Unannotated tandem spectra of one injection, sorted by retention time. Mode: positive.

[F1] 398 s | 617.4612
m/z: 617.4602,286.1808,255.1227,274.1891,346.7650,327.1800,573.3597,574.3676,579.4504
int: 100.0,13.4,6.5,6.3,6.3,6.0,5.8,5.0,5.0

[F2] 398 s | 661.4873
m/z: 661.4874,659.3305,306.9904,611.3471,176.0663,306.2872,656.0269,283.9531,333.9944,184.1323
int: 100.0,5.2,3.8,3.8,3.5,3.4,3.4,3.2,3.2,3.1

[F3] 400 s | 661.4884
m/z: 661.4799,286.1805,659.3065,227.2677,479.2804,307.0125,301.1328,395.8681,243.8272,376.3311
int: 100.0,13.9,9.8,9.2,9.0,7.5,6.9,6.9,6.1,6.1

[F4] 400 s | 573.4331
m/z: 573.4351,286.1732,288.1966,167.1574,279.9713,235.1374,517.3352,407.3514,270.1890,287.1781
int: 100.0,11.7,10.7,10.3,7.5,7.2,6.8,6.3,5.8,5.8

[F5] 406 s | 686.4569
m/z: 686.4547,144.0758,349.2143,89.0560,90.0633,177.1081,372.2618,401.2893,133.0924,469.3552
int: 100.0,9.9,6.6,6.4,6.0,5.8,4.9,4.7,4.4,4.4

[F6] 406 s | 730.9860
m/z: 730.9785,377.2097,144.0780,188.1062,234.9030,356.2413,544.3851,477.3151,437.2379,419.2209
int: 100.0,12.2,11.8,10.4,10.4,10.4,10.1,9.7,9.0,8.7

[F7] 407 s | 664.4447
m/z: 664.4379,661.4908,85.1009,89.0592,514.4545,552.3407,265.1664,377.2097,286.1807,441.0849
int: 100.0,12.0,8.1,8.1,7.4,7.1,6.1,6.1,5.9,5.9

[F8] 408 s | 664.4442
m/z: 664.4418,177.1140,489.9454,125.1402,309.2845,421.2390,155.0963,214.0517,111.0708,318.2718
int: 100.0,7.0,6.3,5.8,5.7,5.5,4.9,4.9,4.5,4.5

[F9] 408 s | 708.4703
m/z: 708.4663,672.4220,314.2478,85.1069,676.3616,210.1167,435.2682,331.1817,705.5178,473.3136
int: 100.0,8.2,7.6,7.3,7.3,6.9,6.5,5.8,5.8,5.6

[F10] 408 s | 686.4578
m/z: 686.4542,333.1915,167.0919,188.1031,144.0826,221.1315,177.1114,401.2771,160.0811,166.0923
int: 100.0,8.8,6.8,6.5,6.0,6.0,5.8,5.8,5.7,5.2

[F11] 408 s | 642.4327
m/z: 642.4265,377.2227,168.1068,133.0889,286.0302,102.0713,177.1084,470.3783,238.1579,250.1687
int: 100.0,8.4,6.1,5.6,5.5,5.4,4.1,4.1,3.6,3.6

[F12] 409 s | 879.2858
m/z: 471.1051,473.1024,172.1148,472.1075,474.1057,116.0513,286.0362
int: 100.0,41.4,27.6,19.2,8.9,5.7,4.1

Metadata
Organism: Pseudomonas aeruginosa
Mass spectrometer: microTOF LC
Strain: PA14
Extract: ethyl acetate/methanol
Genotype: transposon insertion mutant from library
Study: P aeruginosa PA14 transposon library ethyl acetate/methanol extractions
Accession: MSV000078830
